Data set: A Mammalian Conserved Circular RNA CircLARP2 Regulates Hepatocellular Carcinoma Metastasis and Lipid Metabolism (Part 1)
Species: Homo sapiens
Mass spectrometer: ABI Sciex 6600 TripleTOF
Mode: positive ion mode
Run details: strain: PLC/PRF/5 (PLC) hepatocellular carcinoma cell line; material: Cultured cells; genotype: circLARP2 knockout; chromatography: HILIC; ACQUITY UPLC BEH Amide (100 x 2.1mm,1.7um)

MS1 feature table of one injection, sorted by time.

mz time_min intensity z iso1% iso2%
1495.1483 9.61 8.4e6 1 97 -
1510.1183 9.61 7.7e6 1 87 -
536.5030 9.61 6.0e6 - - -
262.2522 9.61 5.2e6 - - -
838.5577 9.62 2.1e7 1 57 20
858.5987 9.63 7.0e6 1 75 -
1538.1180 9.63 4.3e6 - - -
503.5007 9.63 3.8e6 - - -
741.5607 9.65 1.1e7 - - -
1520.1427 9.65 6.5e6 - - -
1463.1509 9.66 2.9e7 1 83 41
780.5490 9.67 2.2e7 1 52 -
615.5334 9.67 1.9e7 1 49 -
1489.1640 9.67 1.0e7 - - -
502.4972 9.67 8.6e6 - - -
727.5710 9.67 7.1e6 - - -
806.6037 9.67 5.8e6 - - -
264.2680 9.69 2.5e7 1 29 -
740.5569 9.69 2.1e7 - - -
736.5847 9.69 1.2e7 1 47 -
1448.0666 9.69 9.0e6 - - -
864.6386 9.69 6.9e6 1 63 -
522.5220 9.69 3.5e6 - - -
1600.1656 9.70 1.5e7 1 83 -
282.2784 9.70 4.4e6 - - -
806.5656 9.72 2.0e7 1 66 -
1507.1305 9.73 4.0e6 - - -
762.6012 9.74 1.5e7 - - -
702.5416 9.74 1.3e7 1 30 -
778.5733 9.74 9.2e6 - - -
880.5898 9.74 8.4e6 1 45 -
718.5632 9.74 8.2e6 - - -
1532.1537 9.74 7.9e6 - - -
1430.0248 9.74 7.4e6 1 106 -
781.5915 9.74 6.6e6 - - -
863.5622 9.74 6.4e6 1 69 -
641.5486 9.74 5.4e6 - - -
1474.1172 9.76 3.0e7 1 102 -
788.5419 9.76 2.6e7 1 54 -
730.5711 9.76 1.7e7 1 41 -
1524.1027 9.76 1.4e7 1 108 -
842.6242 9.76 7.5e6 - - -
1481.0351 9.76 6.9e6 - - -
710.5103 9.76 6.5e6 - - -
313.2730 9.76 3.8e6 - - -
1380.0789 9.77 7.5e6 1 93 -
804.5883 9.77 3.1e6 - - -
1576.1629 9.78 2.7e7 1 112 55
1448.1038 9.78 2.0e7 1 96 55
1552.1553 9.78 1.1e7 - - -
1498.0826 9.78 9.7e6 1 99 -
1526.1297 9.78 9.1e6 - - -
763.6016 9.78 6.5e6 - - -
712.5227 9.78 5.9e6 - - -
1482.1310 9.80 2.4e7 1 87 -
1432.0357 9.80 6.2e6 1 106 -
1551.1516 9.83 2.7e7 - - -
1478.1159 9.83 1.6e7 1 103 -
1584.1646 9.83 1.6e7 1 84 50
906.6041 9.83 1.5e7 1 50 -
1508.1362 9.83 1.5e7 - - -
1410.0864 9.83 1.3e7 1 76 33
653.5489 9.83 1.2e7 1 62 -
1610.1842 9.83 1.1e7 1 102 48
1456.0381 9.83 1.1e7 1 73 28
1579.1744 9.83 8.6e6 - - -
1422.0840 9.83 7.8e6 1 77 -
1553.1552 9.83 5.4e6 - - -
1507.0502 9.83 4.8e6 - - -
802.5724 9.83 4.6e6 - - -
430.3788 9.83 4.0e6 - - -
1541.1515 9.83 2.9e6 - - -
814.5686 9.84 8.2e6 1 39 -
728.5567 9.84 4.3e6 - - -
1482.0380 9.86 1.3e7 1 84 -
1509.1410 9.86 1.2e7 - - -
889.5775 9.86 9.8e6 1 60 -
1602.1790 9.86 9.8e6 1 105 60
1486.0865 9.86 6.6e6 1 77 -
719.5311 9.86 5.1e6 - - -
1567.1517 9.86 4.9e6 - - -
1440.0991 9.86 4.4e6 1 102 -
1222.8469 9.87 1.5e7 1 102 45
1532.0625 9.87 9.8e6 1 103 -
1436.0958 9.87 7.6e6 1 103 -
591.5334 9.87 6.6e6 - - -
1466.1132 9.87 6.6e6 1 99 -
778.5358 9.87 4.8e6 - - -
840.5867 9.87 3.8e6 - - -
339.2885 9.88 6.7e6 - - -
724.5634 9.88 2.1e6 - - -
1500.1326 9.90 1.9e7 1 94 -
651.5329 9.90 8.8e6 1 49 -
1535.1627 9.90 8.6e6 - - -
1566.1603 9.90 7.1e6 - - -
1504.1301 9.91 2.0e7 1 90 42
1432.1079 9.91 9.1e6 1 88 -
736.5260 9.91 8.1e6 - - -
617.5489 9.91 5.1e6 - - -
1555.1507 9.91 4.8e6 - - -
1482.1176 9.93 1.1e7 1 127 -
1458.1208 9.94 1.3e7 1 75 -
704.5548 9.94 1.2e7 1 38 -
1477.1353 9.94 1.0e7 - - -
641.5485 9.94 6.1e6 - - -
1527.1499 9.94 4.6e6 - - -
1580.1655 9.94 4.0e6 - - -
1408.1052 9.95 1.1e7 1 98 50
1438.1175 9.96 2.7e7 1 105 49
1484.1356 9.96 1.4e7 1 80 -
1533.1116 9.96 1.2e7 - - -
1515.0632 9.96 9.2e6 1 53 -
1507.0890 9.96 6.0e6 - - -
752.5383 9.96 5.2e6 - - -
778.5937 9.96 5.1e6 - - -
771.5102 9.96 5.0e6 - - -
762.5404 9.96 4.1e6 - - -
781.5917 9.96 3.7e6 - - -
438.2968 9.96 2.7e6 - - -
226.1197 9.96 2.5e6 - - -
354.2782 9.99 3.9e6 - - -
364.2601 10.00 3.1e7 1 26 -
1538.1508 10.00 2.4e7 1 104 -
1464.1380 10.00 1.9e7 - - -
508.2815 10.00 1.9e7 1 33 -
1464.0371 10.00 1.2e7 1 79 -
266.2836 10.00 1.2e7 - - -
1558.1535 10.00 9.9e6 1 86 42
1541.1013 10.00 9.3e6 1 62 -
1486.1424 10.00 4.6e6 - - -
1518.1477 10.02 2.1e7 1 114 -
1556.1598 10.02 1.3e7 - - -
770.5080 10.02 9.0e6 - - -
1520.0973 10.04 1.9e7 1 97 -
1522.0521 10.04 1.9e7 1 110 51
1489.1408 10.04 1.6e7 - - -
1564.1651 10.04 1.2e7 1 96 -
1468.0996 10.04 4.0e6 - - -
778.5357 10.05 1.7e7 1 50 -
390.2755 10.05 8.8e6 - - -
1490.0573 10.05 5.3e6 1 143 -
637.5168 10.05 5.2e6 - - -
633.5222 10.06 2.7e7 1 49 14
1546.1242 10.06 6.3e6 - - -
250.2522 10.06 4.4e6 - - -
1590.1817 10.06 3.3e6 - - -
506.4921 10.07 2.2e7 1 33 -
1544.1610 10.07 1.7e7 1 87 -
814.5579 10.07 1.6e7 1 40 -
1547.1177 10.07 1.3e7 - - -
1557.1629 10.07 1.2e7 - - -
591.5332 10.07 6.6e6 1 43 -
1548.0814 10.07 6.2e6 1 76 83
804.5509 10.07 6.0e6 1 63 -
617.5485 10.07 4.8e6 - - -
796.5227 10.07 4.5e6 - - -
728.5209 10.07 4.2e6 - - -
806.5635 10.07 3.7e6 - - -
757.5911 10.07 3.7e6 - - -
520.5079 10.07 3.5e6 - - -
1434.1235 10.08 2.0e7 1 85 -
1465.1407 10.08 1.7e7 1 37 -
1493.1068 10.08 1.1e7 1 52 -
698.5104 10.08 8.6e6 1 48 -
1582.1752 10.08 8.2e6 1 67 -
1467.0931 10.08 6.4e6 - - -
722.5842 10.08 5.9e6 - - -
524.5026 10.08 5.6e6 - - -
838.5560 10.08 5.2e6 - - -
1517.0746 10.08 3.7e6 - - -
488.4816 10.08 2.8e6 - - -
1502.1483 10.10 1.2e7 - - -
780.6092 10.10 8.0e6 1 59 -
704.5209 10.10 4.8e6 - - -
540.5344 10.11 7.8e6 - - -
643.5642 10.11 7.0e6 - - -
832.5817 10.11 3.7e6 - - -
577.5151 10.11 2.6e6 - - -
618.5529 10.11 2.4e6 - - -
1488.1494 10.13 2.1e7 - - -
1541.1697 10.13 1.2e7 1 52 -
1515.1587 10.13 1.0e7 - - -
848.6146 10.13 9.1e6 - - -
702.5866 10.13 5.7e6 - - -
1543.1235 10.13 3.4e6 - - -
1534.1481 10.13 3.0e6 - - -
740.5512 10.14 1.6e7 - - -
861.6672 10.14 6.6e6 1 68 -
736.5251 10.15 4.6e6 - - -
1510.1540 10.16 1.4e7 1 95 -
1460.1380 10.16 1.4e7 1 98 -
626.5210 10.16 1.3e7 - - -
849.6177 10.16 4.6e6 - - -
536.5024 10.16 4.5e6 - - -
1556.1707 10.16 4.1e6 - - -
1560.1605 10.16 3.4e6 - - -
644.5677 10.16 2.6e6 - - -
226.1197 10.16 2.1e6 - - -
1462.1535 10.17 2.1e7 1 65 -
1540.1721 10.17 1.6e7 - - -
1536.1705 10.17 1.5e7 1 104 109
1562.1857 10.17 1.5e7 1 79 58
754.5351 10.17 8.7e6 - - -
1516.1656 10.17 8.5e6 - - -
1422.1228 10.17 4.2e6 1 86 -
1053.7096 10.17 3.7e6 - - -
1472.1337 10.17 3.1e6 1 141 -
625.5173 10.20 2.6e7 - - -
609.5221 10.20 1.4e7 1 46 -
655.5642 10.20 1.4e7 1 45 -
796.6428 10.20 2.4e6 - - -
1588.2032 10.21 9.0e6 1 103 65
911.5602 10.21 6.4e6 - - -
648.4949 10.21 5.4e6 - - -
1052.7061 10.21 4.2e6 - - -
635.5377 10.21 2.4e6 - - -
816.5878 10.22 1.0e7 - - -
1566.1841 10.22 9.3e6 1 79 46
934.6338 10.22 8.1e6 1 73 -
341.3044 10.22 6.4e6 - - -
1517.1670 10.22 6.2e6 - - -
830.6033 10.25 1.1e7 1 45 -
732.6088 10.25 8.2e6 - - -
764.6133 10.25 7.9e6 - - -
1603.1803 10.25 3.6e6 1 141 108
1452.1332 10.26 4.8e6 - - -
1628.1928 10.26 4.0e6 1 100 65
1552.1654 10.27 1.4e7 1 94 64
1503.1540 10.29 1.4e7 - - -
856.5807 10.29 6.4e6 1 54 -
806.5655 10.29 5.8e6 1 60 -
651.5325 10.29 5.1e6 - - -
547.3983 10.29 4.6e6 - - -
577.5176 10.29 4.5e6 - - -
1619.1800 10.29 4.0e6 1 107 -
1557.1670 10.29 3.3e6 - - -
1576.1630 10.29 3.0e6 - - -
819.5701 10.29 2.8e6 - - -
617.5486 10.30 3.0e7 1 50 11
792.5514 10.30 1.6e7 1 52 -
1569.1649 10.30 4.4e6 - - -
1613.0964 10.30 2.9e6 - - -
696.5747 10.30 2.6e6 - - -
1578.1805 10.31 9.6e6 1 96 66
1558.1178 10.31 7.4e6 1 99 73
894.6032 10.31 5.1e6 - - -
563.5023 10.32 2.4e7 1 39 -
731.5743 10.32 2.4e7 1 42 30
746.5110 10.32 1.2e7 1 51 -
1442.0902 10.32 1.1e7 1 118 46
1508.1009 10.32 9.7e6 1 95 -
1466.0650 10.32 4.2e6 - - -
1594.1788 10.32 3.4e6 1 89 -
484.2813 10.33 1.4e7 1 38 -
533.4917 10.33 1.4e7 1 40 -
1398.0307 10.33 1.3e7 1 87 39
266.2835 10.33 1.1e7 - - -
627.5328 10.33 9.3e6 1 46 -
1428.0423 10.33 4.4e6 1 106 -
738.5414 10.33 3.5e6 - - -
832.5802 10.33 3.5e6 - - -
1424.1351 10.33 3.4e6 - - -
311.2572 10.34 5.2e6 - - -
1489.1686 10.34 5.1e6 - - -
707.5397 10.34 3.2e6 - - -
361.2727 10.36 3.0e7 1 32 -
1424.0433 10.36 7.6e6 1 87 -
438.2968 10.36 4.6e6 - - -
1450.1439 10.36 3.6e6 - - -
1467.0720 10.36 3.5e6 - - -
1455.0578 10.36 3.4e6 - - -
279.2673 10.36 3.3e6 - - -
1582.1828 10.36 3.2e6 - - -
705.5939 10.36 3.0e6 - - -
1586.1425 10.36 2.9e6 - - -
1522.1235 10.36 2.4e6 - - -
754.5358 10.37 2.6e7 1 57 -
768.5519 10.37 2.0e7 1 47 -
723.5174 10.37 1.4e7 - - -
808.6118 10.37 1.0e7 - - -
741.5476 10.37 9.8e6 - - -
1534.1166 10.37 6.7e6 1 113 -
1493.0860 10.37 4.2e6 - - -
330.2783 10.37 3.4e6 - - -
387.2882 10.38 1.1e7 1 40 -
613.5174 10.38 9.5e6 1 50 -
1500.0749 10.38 8.7e6 1 118 -
1561.1373 10.38 6.1e6 - - -
1478.1495 10.39 2.4e7 1 90 51
1458.0861 10.39 2.0e7 1 92 47
1438.1169 10.39 1.2e7 1 69 66
1452.1336 10.39 1.1e7 1 87 -
832.6199 10.39 8.9e6 1 59 -
1527.1521 10.39 6.5e6 - - -
1581.1942 10.39 3.5e6 - - -
756.5481 10.40 1.4e7 1 36 -
1544.1586 10.40 1.3e7 1 84 -
559.5068 10.40 4.7e6 - - -
510.2969 10.40 4.3e6 - - -
1475.1688 10.40 3.1e6 - - -
1484.1021 10.41 2.9e7 1 89 46
589.5174 10.41 1.8e7 1 42 -
780.5514 10.41 8.7e6 - - -
390.2754 10.41 8.2e6 - - -
1596.1906 10.41 5.4e6 1 121 -
883.6076 10.41 3.3e6 - - -
1465.1589 10.42 1.7e7 1 103 51
1570.1754 10.42 1.0e7 1 97 58
757.5908 10.42 9.1e6 - - -
631.5642 10.42 8.0e6 1 59 -
861.6664 10.42 7.9e6 1 47 -
753.5857 10.42 3.9e6 - - -
1481.1524 10.42 3.9e6 - - -
713.5932 10.42 3.8e6 - - -
1504.1640 10.43 2.0e7 1 88 53
1464.1348 10.43 1.3e7 - - -
890.6550 10.43 5.1e6 1 71 -
1510.1183 10.45 2.5e7 1 85 51
1491.1842 10.45 2.5e7 1 101 61
1528.1649 10.45 1.6e7 1 69 59
643.5637 10.45 9.3e6 - - -
1537.1369 10.45 6.1e6 - - -
757.6230 10.45 5.7e6 - - -
758.6257 10.45 4.5e6 - - -
782.5648 10.46 2.1e7 1 51 -
783.6063 10.46 4.3e6 - - -
1490.1447 10.47 8.1e6 - - -
1558.1754 10.47 7.9e6 1 68 -
765.5987 10.52 6.7e6 - - -
1466.1479 10.53 6.9e6 - - -
708.5770 10.53 6.0e6 - - -
226.1195 10.55 3.7e6 - - -
217.9642 10.56 5.2e6 - - -
792.6103 10.56 1.4e7 1 46 -
757.5908 10.58 4.8e6 - - -
806.6042 10.58 5.7e6 - - -
1570.1747 10.58 7.1e6 1 118 -
1550.1909 10.59 2.3e7 - - -
763.5499 10.60 8.7e6 - - -
1554.1397 10.60 8.3e6 - - -
1552.1303 10.60 1.5e7 - - -
847.6389 10.60 5.7e6 - - -
701.5287 10.63 1.0e7 - - -
846.6345 10.63 9.2e6 - - -
1492.1631 10.63 6.6e6 - - -
730.5374 10.63 5.5e6 - - -
1553.1311 10.63 1.3e7 - - -
753.5606 10.63 4.6e6 - - -
1578.1429 10.64 2.6e7 1 115 55
791.5605 10.64 2.4e7 - - -
1596.1900 10.64 1.2e7 1 86 -
791.6131 10.64 7.3e6 - - -
712.5257 10.64 6.4e6 - - -
819.5702 10.64 5.8e6 - - -
1622.2084 10.64 8.5e6 1 84 64
217.9589 10.64 5.8e6 - - -
839.6232 10.65 3.8e6 - - -
818.5673 10.66 1.3e7 - - -
757.6214 10.66 8.3e6 - - -
742.5373 10.68 2.3e7 1 50 -
838.6207 10.68 1.9e7 - - -
1577.1573 10.68 7.2e6 - - -
1558.1973 10.68 7.0e6 - - -
747.5699 10.68 6.8e6 - - -
864.6359 10.68 5.5e6 - - -
1528.1287 10.68 5.5e6 1 95 -
771.5685 10.68 4.2e6 - - -
502.4972 10.70 2.6e7 1 33 -
862.6297 10.70 2.3e7 - - -
601.5176 10.70 8.1e6 1 52 -
735.6008 10.70 5.8e6 - - -
1574.3184 10.70 4.3e6 - - -
490.4970 10.70 4.2e6 - - -
724.5243 10.70 3.9e6 - - -
1518.1808 10.72 2.3e7 1 97 -
1524.1420 10.72 5.1e6 - - -
282.2782 10.72 9.1e6 - - -
1493.1686 10.72 8.3e6 - - -
780.5886 10.72 5.6e6 - - -
1595.1795 10.72 3.9e6 - - -
560.5003 10.72 3.0e6 - - -
808.5805 10.73 2.7e7 1 59 -
738.5412 10.75 2.9e7 1 44 15
627.5333 10.75 1.9e7 1 46 -
1582.2108 10.75 9.0e6 - - -
494.5651 10.75 7.6e6 1 50 -
1563.1568 10.75 6.9e6 1 92 -
731.6059 10.75 4.9e6 - - -
635.5384 10.75 4.9e6 1 58 -
674.5090 10.75 4.1e6 - - -
716.5556 10.75 3.7e6 - - -
1532.1842 10.75 3.6e6 - - -
643.5646 10.75 3.6e6 - - -
1486.1153 10.75 2.9e6 - - -
700.5263 10.76 2.0e7 - - -
1537.1375 10.76 1.2e7 - - -
1556.1955 10.76 1.1e7 - - -
806.6047 10.76 6.2e6 - - -
730.5370 10.76 6.0e6 - - -
1550.1865 10.76 6.0e6 - - -
